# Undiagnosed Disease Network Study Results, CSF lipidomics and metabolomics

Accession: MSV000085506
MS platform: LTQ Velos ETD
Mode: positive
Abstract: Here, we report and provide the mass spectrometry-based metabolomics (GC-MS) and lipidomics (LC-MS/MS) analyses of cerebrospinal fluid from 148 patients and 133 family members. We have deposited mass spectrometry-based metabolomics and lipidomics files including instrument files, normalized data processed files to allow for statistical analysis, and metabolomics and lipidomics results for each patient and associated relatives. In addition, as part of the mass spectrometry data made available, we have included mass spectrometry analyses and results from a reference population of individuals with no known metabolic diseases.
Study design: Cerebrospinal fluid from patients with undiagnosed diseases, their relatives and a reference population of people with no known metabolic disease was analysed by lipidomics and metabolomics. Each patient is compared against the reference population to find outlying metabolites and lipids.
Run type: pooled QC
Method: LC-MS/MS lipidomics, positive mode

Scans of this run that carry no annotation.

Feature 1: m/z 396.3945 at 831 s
379.323(100),378.245(83),298.222(55),186.055(37),360.293(37),312.202(35),339.164(31),336.269(30),172.158(28),361.297(27),242.004(26),293.145(26),354.299(25),284.213(23),256.105(22),311.012(22),340.256(19),228.163(16)

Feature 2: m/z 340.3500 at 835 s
323.329(100),305.328(52),322.347(26),304.338(12),303.363(4),256.310(4),270.261(3),199.147(3),241.245(3),284.247(3),227.287(3),269.261(2),255.278(2),283.342(2)

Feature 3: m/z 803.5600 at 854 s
219.174(100),220.179(77),786.566(73),785.707(24),221.153(20),730.543(13),729.699(6),784.412(6),203.206(5),204.148(5),561.282(5),505.414(2),562.306(2),674.486(2)

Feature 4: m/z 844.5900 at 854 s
626.144(100),788.421(83),826.637(45),759.210(41),825.761(38),785.150(36),798.889(36),808.176(34),832.168(31),787.183(24),801.341(22),528.200(21),784.424(20),770.341(20),759.979(19),699.467(19),531.070(18),540.409(16)

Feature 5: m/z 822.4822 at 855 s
604.323(100),766.466(53),518.424(7),386.209(7),548.512(3),300.236(2),737.126(2),804.752(2)

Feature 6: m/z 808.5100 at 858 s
808.516(100),371.178(15),370.175(15),589.345(11),590.348(9),152.007(9),372.180(5),219.175(5),241.157(4),588.343(3),242.160(3),220.178(3),153.011(1),221.181(1)

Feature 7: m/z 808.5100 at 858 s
589.351(100),590.330(76),371.175(40),370.181(38),588.358(34),372.145(13),241.120(7),242.179(5)

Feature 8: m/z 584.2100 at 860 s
535.172(100),237.057(18),239.091(12),534.440(12),238.052(7),373.118(5)

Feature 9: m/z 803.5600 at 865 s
786.354(100),219.150(95),220.156(69),221.126(16),730.547(14),203.156(6),729.467(6),784.900(5),204.172(5),561.279(4),784.086(3),504.780(3),743.470(3),673.587(2),767.832(2),562.220(2)

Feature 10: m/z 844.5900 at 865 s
759.661(100),826.409(76),784.268(70),785.264(61),806.300(54),770.675(34),787.433(34),419.162(32),659.512(31),687.305(27),782.013(25),827.758(24),781.365(23),726.766(23),760.467(22),764.549(20),728.542(19),627.156(18)

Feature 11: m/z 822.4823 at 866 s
604.351(100),766.586(62),794.559(14),804.187(12),805.531(10),737.233(10),386.199(10),763.332(9),764.339(9),588.447(8),692.778(7),550.990(6),740.543(6),760.252(6),798.839(6),762.245(6),548.425(5),370.102(4)

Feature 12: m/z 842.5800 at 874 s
757.263(100),480.183(70),783.787(60),782.204(48),758.259(46),479.252(39),825.478(38),656.591(27),709.264(27),760.819(25),799.411(24),823.800(24),725.991(24),642.457(23),808.623(23),533.046(23),806.315(22),765.400(21)

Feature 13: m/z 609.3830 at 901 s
549.316(100),475.282(95),591.512(89),419.220(73),551.178(57),592.544(49),590.747(33),553.438(31),548.360(21),535.349(17),479.316(17),547.050(16),363.190(16),510.713(15),521.483(15),545.398(13),477.448(12),601.150(12)

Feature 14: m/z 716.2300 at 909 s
355.070(100),237.080(54),341.018(41),429.089(30),359.029(22),281.052(20),371.104(15),285.009(12),223.063(10),299.062(8),266.999(8),133.086(7),225.043(5),561.668(4),170.096(3),409.853(3)

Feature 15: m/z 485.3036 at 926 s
329.173(100),195.099(81),181.084(72),123.042(59),164.921(58),223.094(58),425.182(52),344.192(47),330.177(46),397.193(41),325.167(40),281.177(35),353.193(35),351.788(32),131.095(31),157.818(31),260.312(28)

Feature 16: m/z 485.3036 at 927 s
467.281(100),425.128(66),427.117(42),468.286(40),441.212(26),476.941(25),397.274(22),400.076(20),353.140(19),295.117(18),365.112(17),355.246(16),453.430(15),255.256(15),466.237(13),311.232(13),181.145(12),443.461(12)

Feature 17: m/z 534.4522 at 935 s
516.472(100),517.322(70),475.182(39),449.067(30),476.321(24),499.376(23),474.327(20),504.283(17),490.362(16),447.384(15),449.957(14),525.689(14),491.222(14),461.452(13),492.238(12),493.076(12),385.163(11),186.159(10)

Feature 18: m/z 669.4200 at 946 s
611.302(100),651.311(46),609.467(36),539.391(30),584.228(29),652.529(25),469.344(17),581.399(15),606.274(15),625.437(14),311.224(13),284.279(12),660.649(12),477.297(11),590.396(11),222.917(11),595.418(11),555.376(11)

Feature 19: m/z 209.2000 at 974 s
191.042(100),149.003(70),166.904(47),139.104(25),152.194(13),124.052(9),135.158(8),192.138(8),163.130(6),173.168(5),151.116(5),181.127(5),177.144(4),123.151(4),127.138(2),113.100(2)

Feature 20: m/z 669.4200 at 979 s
611.311(100),651.454(11),609.272(9),606.185(4),581.360(4),571.446(3),437.306(3),547.077(3),627.268(3),311.045(2),660.862(2),371.334(2),563.251(2),331.251(2),423.339(2),351.093(2)

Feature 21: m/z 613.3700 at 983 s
501.247(100),500.244(46),557.310(28),445.184(10),444.182(8),556.307(6),499.241(6),613.374(3)

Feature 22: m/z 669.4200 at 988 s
611.423(100),651.431(13),539.406(13),553.271(10),479.187(10),608.869(10),353.157(9),661.142(8),523.600(7),638.624(7),555.185(7),249.102(7),612.412(7),581.385(6),595.465(6),443.214(6),593.530(6),397.388(6)

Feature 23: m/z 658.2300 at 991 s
237.080(100),239.077(43),238.081(32),163.061(7),311.099(6),313.096(4),312.100(2)

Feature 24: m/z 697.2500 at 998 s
679.286(100),680.560(72),639.319(51),612.087(42),637.359(39),653.204(26),613.034(23),453.352(19),495.292(18),597.710(18),609.307(18),567.148(17),586.655(16),638.286(15),610.970(15),581.393(14),599.028(12),689.004(12)

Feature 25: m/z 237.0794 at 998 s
219.171(100),104.048(40),179.094(23),220.178(19),177.202(16),209.131(9),201.051(8),105.063(7),123.137(7),138.180(7),191.119(6),137.117(5),195.117(5),205.155(4),149.113(4),193.222(4),207.051(4),163.178(4)

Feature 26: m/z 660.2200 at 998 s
239.076(100),237.080(93),238.080(53),240.077(23),241.073(13),313.096(9),163.061(8),311.099(4),165.058(4),312.103(3),426.047(2)

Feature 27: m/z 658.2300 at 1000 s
237.080(100),239.076(45),238.080(32),163.061(8),311.098(4),313.096(4),312.100(3)

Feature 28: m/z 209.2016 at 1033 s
191.106(100),149.128(56),167.039(55),139.176(24),153.182(17),192.247(12),163.102(8),177.151(4),124.165(4),151.055(4),173.176(4),123.051(3),125.160(3),145.013(2)

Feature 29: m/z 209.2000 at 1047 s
191.086(100),149.109(74),182.199(57),167.072(56),139.176(31),100.088(14),153.161(11),192.195(11),163.191(8),151.194(7),135.178(6),177.070(6),173.054(6),124.140(4),138.176(4),97.119(2),179.135(2)

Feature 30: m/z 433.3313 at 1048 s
149.024(100),98.984(48),133.083(36),210.950(11),163.015(6),208.953(4),297.306(4),308.822(4),304.721(4),404.883(4),113.935(4),226.265(4),160.026(3),428.303(3),330.274(3),314.785(3),272.047(3),264.725(3)

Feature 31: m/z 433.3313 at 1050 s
289.171(100),275.150(99),141.136(75),127.095(69),85.097(40),416.244(26),148.983(23),293.140(21),415.349(21),307.262(20),99.102(18),320.906(9),322.923(7),288.254(7),274.246(6),373.250(6),375.109(5),345.161(4)

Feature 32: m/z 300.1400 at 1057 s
283.128(100),282.085(29),241.173(11),270.035(8),264.196(8),223.140(7),254.285(7),265.278(7),272.128(5),242.072(4),283.843(4),240.200(3),210.041(3),238.164(3),222.085(3),243.170(3),237.287(3),289.962(3)

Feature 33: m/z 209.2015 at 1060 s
191.034(100),148.996(77),167.093(48),139.119(37),152.147(25),153.173(16),124.154(11),151.089(10),192.140(10),135.122(8),163.205(7),166.170(6),100.085(6),173.140(5),138.107(4),113.115(4),181.187(4),189.935(3)

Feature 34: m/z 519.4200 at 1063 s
501.414(100),459.108(50),502.308(41),461.166(35),484.350(18),434.928(16),482.795(15),434.075(15),445.335(13),463.710(13),510.573(11),393.040(11),332.110(11),343.258(11),460.140(10),255.178(10),403.392(10),418.779(9)

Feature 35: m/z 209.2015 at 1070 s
191.058(100),149.028(55),167.036(42),182.205(39),139.098(28),165.203(7),163.170(6),192.226(5),181.108(5),121.143(4),123.103(4),206.204(3)

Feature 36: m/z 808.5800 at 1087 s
184.064(100),185.044(24),726.657(23),186.061(8),725.938(4),790.621(3)

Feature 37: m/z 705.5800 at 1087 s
184.074(100),185.077(28),186.078(11)

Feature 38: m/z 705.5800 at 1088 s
184.033(100),185.043(31),687.579(14),186.023(14),686.573(3)

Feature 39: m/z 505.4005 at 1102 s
496.869(100),487.425(42),497.487(29),488.260(25),445.375(25),447.215(15),463.188(10),446.461(10),469.405(9),385.046(9),405.361(8),371.225(7),459.440(7),461.310(7),421.077(7),429.376(6),476.973(6),467.328(6)

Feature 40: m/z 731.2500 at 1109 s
184.074(100),237.080(39),238.080(15),185.077(13),311.098(3)

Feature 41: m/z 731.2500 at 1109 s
682.215(100),184.082(13),681.261(11),237.100(7),238.080(4),185.075(2)

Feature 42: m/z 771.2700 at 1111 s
711.480(100),712.518(57),184.116(2),753.705(2)

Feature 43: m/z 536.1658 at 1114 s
281.052(100),299.062(59),149.045(46),415.038(46),341.019(16),147.066(15),344.977(14),326.967(13),221.085(13),223.064(10),359.030(9),167.056(5),239.096(4),225.044(3),355.071(3),503.109(3)

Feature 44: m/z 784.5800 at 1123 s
184.001(100),185.029(24),186.077(8),725.534(3),767.526(2)

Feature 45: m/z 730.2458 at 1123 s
184.074(100),237.080(24),125.000(3)

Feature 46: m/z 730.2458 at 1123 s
184.062(100),681.161(89),712.619(11),711.635(11),237.032(9),713.616(8),185.041(7),670.454(2)

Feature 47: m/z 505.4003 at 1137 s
497.059(100),505.408(86),488.319(28),487.414(20),445.358(18),446.395(15),447.405(12),420.084(10),461.152(7),335.358(6),251.760(6),429.299(5),421.193(5),428.249(5),331.035(5),371.286(5),319.291(5),417.307(5)

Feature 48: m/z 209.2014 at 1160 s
191.072(100),149.063(53),166.906(45),139.162(26),152.163(18),192.240(12),153.176(10),163.032(6),135.154(5),124.128(5),168.068(4),173.120(4),113.062(3),151.153(3),138.018(3)

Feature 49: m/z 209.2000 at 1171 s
191.184(100),149.104(68),209.201(53),182.209(48),167.104(39),139.114(21),152.164(18),100.126(15),153.086(9),163.120(8),192.150(7),177.097(4),181.136(3),151.101(3),121.157(3),113.134(3),111.130(2)

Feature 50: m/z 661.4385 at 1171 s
605.377(100),549.314(81),661.438(49),493.251(23),437.188(2)

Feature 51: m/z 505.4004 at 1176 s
505.396(100),496.786(90),487.445(34),497.468(23),488.312(21),447.187(21),445.096(10),386.125(10),446.065(9),470.184(9),417.406(8),420.005(7),421.040(7),448.149(7),431.221(7),387.360(6),469.240(5),385.127(4)

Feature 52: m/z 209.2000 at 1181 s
191.155(100),149.034(68),182.237(51),139.147(37),167.090(29),152.189(25),192.224(12),153.185(11),166.171(8),124.098(7),163.188(5),113.149(4),181.148(4),173.057(3)

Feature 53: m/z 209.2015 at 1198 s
191.051(100),148.987(61),182.182(51),166.919(49),139.099(28),152.128(23),100.101(14),192.209(11),124.099(9),153.196(8),163.117(8),181.228(6),151.025(5),121.122(4),173.116(4),135.137(4),149.984(3),145.107(2)

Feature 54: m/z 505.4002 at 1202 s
496.941(100),487.341(50),488.372(21),447.225(15),445.178(15),446.326(10),469.211(10),497.753(6),421.172(6),416.674(6),478.308(5),431.306(5),470.201(4),109.028(4),464.238(4),461.121(4),319.238(4),462.095(4)

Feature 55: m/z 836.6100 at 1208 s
184.065(100),836.621(35),580.312(20),478.325(15),185.013(15),754.687(12),479.330(11),579.374(10),798.677(5),186.051(5),554.296(4),504.362(2)

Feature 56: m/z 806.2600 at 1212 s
237.080(100),238.080(29),239.076(27),311.099(4),163.061(3),313.095(3),312.098(2)

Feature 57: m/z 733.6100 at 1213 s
184.035(100),185.051(28),715.615(13),186.032(9),714.589(6)

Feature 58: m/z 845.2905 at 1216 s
504.307(100),760.561(97),784.763(76),478.302(41),774.651(40),785.647(30),505.422(27),506.324(22),588.303(15),786.539(15),827.550(14),479.345(13),783.964(12),589.395(10),799.764(9),587.399(8),281.197(8),480.376(7)

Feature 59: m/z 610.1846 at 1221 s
355.071(100),221.085(33),281.052(22),285.011(21),400.986(16),149.045(13),299.062(13),267.000(12),415.038(10),239.096(8),147.066(5),418.996(4),344.977(3),326.967(3),489.057(2),225.044(2)

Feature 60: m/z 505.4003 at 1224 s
446.275(100),133.087(45),161.867(24),205.966(23),498.852(22),404.881(22),297.293(21)

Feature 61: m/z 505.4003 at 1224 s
496.990(100),487.414(27),488.479(21),446.317(12),445.380(11),447.270(9),429.382(4),498.109(4),428.283(4),123.154(4),119.003(4),407.287(4),151.179(4),391.337(3),311.321(3),443.505(2),191.151(2),265.125(2)

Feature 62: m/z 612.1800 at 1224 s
357.068(100),355.071(64),221.085(38),356.071(38),402.984(22),149.045(21),281.052(18),285.010(18),223.081(16),283.049(15),417.035(15),287.007(14),299.062(12),266.999(12),239.095(10),222.085(10),268.996(9),301.060(8)

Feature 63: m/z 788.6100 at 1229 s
184.062(100),185.019(25),186.037(9),771.585(5)

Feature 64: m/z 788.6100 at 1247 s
184.044(100),185.024(27),788.612(16),186.053(9),771.670(4),729.591(2)

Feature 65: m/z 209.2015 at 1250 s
191.066(100),149.028(76),167.054(42),139.155(35),152.115(28),153.100(14),100.139(11),192.216(10),163.110(8),166.191(4),113.040(4),168.055(4),165.103(3),138.130(2),135.121(2)

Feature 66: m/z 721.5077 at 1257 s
703.452(100),661.547(49),591.157(46),685.399(40),184.059(34),663.465(32),704.367(28),647.596(26),595.315(25),283.174(24),679.576(23),383.315(22),716.644(20),649.564(20),298.212(20),451.377(18),533.203(17),691.844(16)

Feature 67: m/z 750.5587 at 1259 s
184.074(100),185.078(18),186.078(5),125.001(4),496.257(2)

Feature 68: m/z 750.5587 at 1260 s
184.074(100),663.414(43),185.165(20),626.682(13),625.801(11),664.298(9),665.483(8),668.376(8),707.672(8),732.552(7),186.124(7),733.513(6),692.852(5),712.314(5),706.666(3),390.382(3),508.426(3),496.576(3)

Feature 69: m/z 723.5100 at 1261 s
664.543(100),663.491(50),705.431(40),706.576(34),599.578(14),665.500(5),608.614(4),638.156(4),593.466(3),635.311(2)

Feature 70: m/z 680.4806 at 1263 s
680.474(100),663.479(40),662.342(17),624.422(12),622.629(9),621.744(8),623.250(7),599.232(5),335.274(5),529.635(4),658.395(3),671.597(3),417.229(3),647.302(3),479.975(3),596.050(3),251.143(3),309.284(3)

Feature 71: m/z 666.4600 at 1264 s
497.274(100),498.276(92),554.339(89),553.336(56),610.402(35),496.270(31),441.210(12),442.213(10),552.333(8),609.398(7),440.210(6),495.262(5),283.264(3)

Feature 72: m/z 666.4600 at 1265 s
610.388(100),609.545(41),554.309(11),553.333(7),608.537(4),611.017(2)

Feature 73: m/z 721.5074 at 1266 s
663.518(100),703.669(57),636.985(52),580.782(46),533.165(43),532.507(34),704.591(32),328.212(31),664.336(26),170.141(24),422.400(24),334.959(23),595.370(22),601.931(22),572.077(22),575.366(21),269.101(20),645.681(20)

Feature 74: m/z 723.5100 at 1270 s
723.507(100),706.593(78),705.570(66),664.477(48),663.404(20),599.525(17),665.486(14),704.546(8),184.056(8),633.424(7),593.471(7),598.625(6),647.004(5),573.421(5),185.163(4),662.498(4),421.106(4),485.120(4)
